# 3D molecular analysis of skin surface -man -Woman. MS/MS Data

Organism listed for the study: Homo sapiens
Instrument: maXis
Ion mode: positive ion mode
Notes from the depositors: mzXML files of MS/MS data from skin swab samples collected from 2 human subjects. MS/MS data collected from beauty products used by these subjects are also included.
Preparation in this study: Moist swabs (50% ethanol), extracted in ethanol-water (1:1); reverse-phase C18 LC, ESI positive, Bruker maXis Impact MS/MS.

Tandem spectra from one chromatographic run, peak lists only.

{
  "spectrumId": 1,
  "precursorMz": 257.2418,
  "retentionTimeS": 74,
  "mass_to_charge": [103.073, 135.117, 154.996, 184.927, 195.172, 215.148, 219.044, 239.100, 255.262, 257.246],
  "rel": [33, 18, 22, 18, 18, 24, 23, 19, 25, 100]
}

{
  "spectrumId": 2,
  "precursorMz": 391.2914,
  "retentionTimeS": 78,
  "mass_to_charge": [149.024, 241.089, 304.951, 305.052, 311.164, 312.176, 329.167, 352.943, 369.216, 377.328],
  "rel": [100, 55, 38, 36, 35, 40, 38, 47, 35, 37]
}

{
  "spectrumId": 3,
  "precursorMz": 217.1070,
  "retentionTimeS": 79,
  "mass_to_charge": [88.962, 128.951, 136.925, 142.128, 157.089, 165.973, 193.948, 208.034, 211.006, 215.083],
  "rel": [82, 73, 73, 76, 80, 88, 69, 100, 86, 86]
}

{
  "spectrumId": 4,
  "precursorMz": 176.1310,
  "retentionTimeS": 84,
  "mass_to_charge": [106.991, 115.979, 116.073, 130.004, 139.985, 140.959, 141.960, 158.006, 159.119, 176.130],
  "rel": [33, 26, 34, 37, 43, 32, 38, 100, 31, 59]
}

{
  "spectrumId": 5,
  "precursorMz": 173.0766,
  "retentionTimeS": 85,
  "mass_to_charge": [109.109, 115.040, 132.001, 133.030, 141.986, 157.087, 160.951, 171.076, 171.111, 173.079],
  "rel": [42, 32, 31, 31, 29, 37, 32, 28, 30, 100]
}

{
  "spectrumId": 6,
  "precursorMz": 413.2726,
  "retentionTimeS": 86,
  "mass_to_charge": [143.015, 235.896, 295.193, 301.137, 316.930, 326.948, 335.844, 388.268, 411.301, 411.338],
  "rel": [78, 56, 76, 59, 85, 71, 76, 65, 66, 100]
}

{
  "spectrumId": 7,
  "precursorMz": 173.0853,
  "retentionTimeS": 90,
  "mass_to_charge": [141.030, 158.004, 171.061],
  "rel": [100, 71, 57]
}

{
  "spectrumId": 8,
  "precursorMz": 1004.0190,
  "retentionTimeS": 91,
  "mass_to_charge": [383.830, 489.888, 519.831, 525.609, 698.338, 769.838, 769.993, 943.985, 944.151, 945.009],
  "rel": [18, 31, 25, 17, 17, 19, 18, 100, 19, 17]
}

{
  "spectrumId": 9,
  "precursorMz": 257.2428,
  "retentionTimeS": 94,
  "mass_to_charge": [98.073, 103.077, 117.087, 157.903, 167.074, 177.049, 199.097, 233.983, 237.221, 239.149],
  "rel": [50, 50, 65, 82, 83, 72, 72, 100, 70, 68]
}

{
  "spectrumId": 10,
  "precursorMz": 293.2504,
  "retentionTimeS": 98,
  "mass_to_charge": [124.118, 139.040, 142.123, 160.135, 161.140, 163.043, 182.083, 233.080, 277.829, 291.084],
  "rel": [24, 23, 39, 100, 38, 18, 20, 17, 18, 19]
}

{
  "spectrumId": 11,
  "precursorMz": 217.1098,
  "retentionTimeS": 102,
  "mass_to_charge": [114.965, 116.004, 138.821, 144.087, 175.951, 177.014, 181.983, 183.128, 186.964, 201.992],
  "rel": [69, 84, 69, 76, 66, 69, 100, 95, 69, 83]
}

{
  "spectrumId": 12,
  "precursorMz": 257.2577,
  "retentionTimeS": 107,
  "mass_to_charge": [201.153, 209.078, 211.956, 213.122, 218.933, 223.205, 245.107, 246.896, 255.149, 255.241],
  "rel": [100, 70, 86, 89, 37, 79, 96, 70, 72, 77]
}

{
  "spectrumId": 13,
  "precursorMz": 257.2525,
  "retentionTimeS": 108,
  "mass_to_charge": [103.075, 133.090, 135.120, 181.162, 196.005, 198.063, 216.937, 219.101, 239.169, 255.057],
  "rel": [70, 75, 100, 84, 76, 61, 66, 75, 87, 60]
}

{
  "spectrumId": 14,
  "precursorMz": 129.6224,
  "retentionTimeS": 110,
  "mass_to_charge": [99.054, 111.020, 111.081, 113.965, 114.102, 118.038, 120.055, 120.109],
  "rel": [62, 22, 24, 93, 41, 84, 100, 91]
}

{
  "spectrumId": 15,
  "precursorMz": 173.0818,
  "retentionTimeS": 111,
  "mass_to_charge": [111.911, 129.985, 132.005, 132.925, 138.952, 150.018, 153.049, 155.033, 156.859, 171.075],
  "rel": [100, 100, 80, 68, 73, 90, 97, 83, 95, 92]
}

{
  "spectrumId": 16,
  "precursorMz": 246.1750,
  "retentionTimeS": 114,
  "mass_to_charge": [147.899, 173.209, 187.094, 208.768, 217.192, 223.007, 227.061, 227.178],
  "rel": [71, 10, 81, 10, 100, 85, 83, 83]
}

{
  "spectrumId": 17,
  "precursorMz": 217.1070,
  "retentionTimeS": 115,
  "mass_to_charge": [132.974, 139.951, 145.084, 150.100, 183.105, 184.064, 192.817, 194.945, 215.205, 217.104],
  "rel": [26, 27, 27, 36, 25, 29, 26, 31, 26, 100]
}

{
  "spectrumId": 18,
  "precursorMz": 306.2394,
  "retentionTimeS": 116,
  "mass_to_charge": [144.868, 149.054, 157.056, 172.098, 183.150, 188.911, 265.892, 272.884, 288.988, 290.943],
  "rel": [65, 67, 100, 63, 67, 78, 49, 51, 65, 65]
}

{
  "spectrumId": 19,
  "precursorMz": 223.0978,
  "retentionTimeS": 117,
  "mass_to_charge": [99.941, 113.966, 130.962, 137.967, 182.977, 204.936, 207.098, 210.052, 221.086, 223.096],
  "rel": [41, 37, 37, 39, 40, 63, 43, 37, 40, 100]
}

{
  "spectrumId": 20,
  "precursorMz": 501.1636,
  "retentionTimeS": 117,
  "mass_to_charge": [199.096, 266.912, 280.984, 323.225, 390.995, 411.896, 436.217, 442.301, 464.566, 486.271],
  "rel": [85, 87, 91, 87, 96, 80, 100, 87, 93, 76]
}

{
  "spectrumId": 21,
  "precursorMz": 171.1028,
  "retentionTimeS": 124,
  "mass_to_charge": [115.041, 125.059, 130.016, 132.002, 132.030, 150.015, 151.035, 151.939, 156.979, 171.102],
  "rel": [38, 45, 51, 53, 14, 38, 27, 42, 35, 100]
}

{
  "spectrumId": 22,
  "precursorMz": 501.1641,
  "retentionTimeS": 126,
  "mass_to_charge": [141.957, 185.077, 209.087, 241.041, 361.105, 361.924, 392.890, 463.109, 498.652, 501.158],
  "rel": [10, 21, 11, 12, 11, 11, 10, 12, 11, 100]
}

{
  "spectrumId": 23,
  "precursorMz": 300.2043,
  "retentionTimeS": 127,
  "mass_to_charge": [109.899, 239.049, 257.099, 257.245, 259.066, 268.064, 269.134, 283.174, 284.178, 300.201],
  "rel": [28, 31, 37, 52, 29, 29, 31, 100, 38, 30]
}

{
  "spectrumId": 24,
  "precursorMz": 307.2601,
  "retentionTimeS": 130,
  "mass_to_charge": [185.083, 246.003, 258.050, 266.051, 267.054, 286.016, 287.698, 289.063, 305.078, 305.165],
  "rel": [37, 42, 42, 41, 50, 30, 36, 35, 30, 100]
}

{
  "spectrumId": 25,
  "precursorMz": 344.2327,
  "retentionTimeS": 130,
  "mass_to_charge": [105.035, 107.048, 125.055, 152.022, 184.074, 185.080, 233.000, 244.037, 266.983, 305.283],
  "rel": [28, 19, 23, 19, 18, 100, 21, 24, 22, 18]
}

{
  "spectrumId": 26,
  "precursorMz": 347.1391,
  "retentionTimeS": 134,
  "mass_to_charge": [99.046, 125.059, 139.040, 153.058, 154.062, 183.068, 185.083, 187.126, 301.093, 345.149],
  "rel": [16, 16, 30, 20, 27, 19, 100, 16, 18, 22]
}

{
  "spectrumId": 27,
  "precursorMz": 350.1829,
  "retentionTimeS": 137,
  "mass_to_charge": [185.085, 195.101, 195.919, 233.130, 236.077, 276.019, 305.995, 348.120, 348.175, 350.186],
  "rel": [100, 58, 57, 62, 73, 58, 64, 64, 62, 81]
}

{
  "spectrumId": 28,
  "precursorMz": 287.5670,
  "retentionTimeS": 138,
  "mass_to_charge": [82.018, 121.106, 132.105, 145.038, 175.961, 226.142, 259.067, 267.054, 268.063, 285.281],
  "rel": [58, 51, 50, 49, 49, 100, 60, 57, 50, 96]
}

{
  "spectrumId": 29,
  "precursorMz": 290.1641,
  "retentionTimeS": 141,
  "mass_to_charge": [95.868, 121.002, 133.072, 140.108, 156.104, 160.133, 226.141, 264.854, 273.153, 290.168],
  "rel": [56, 58, 45, 58, 54, 100, 56, 43, 50, 91]
}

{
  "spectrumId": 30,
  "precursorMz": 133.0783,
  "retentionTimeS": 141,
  "mass_to_charge": [113.969, 114.968, 115.969, 116.111, 118.055],
  "rel": [100, 46, 66, 97, 83]
}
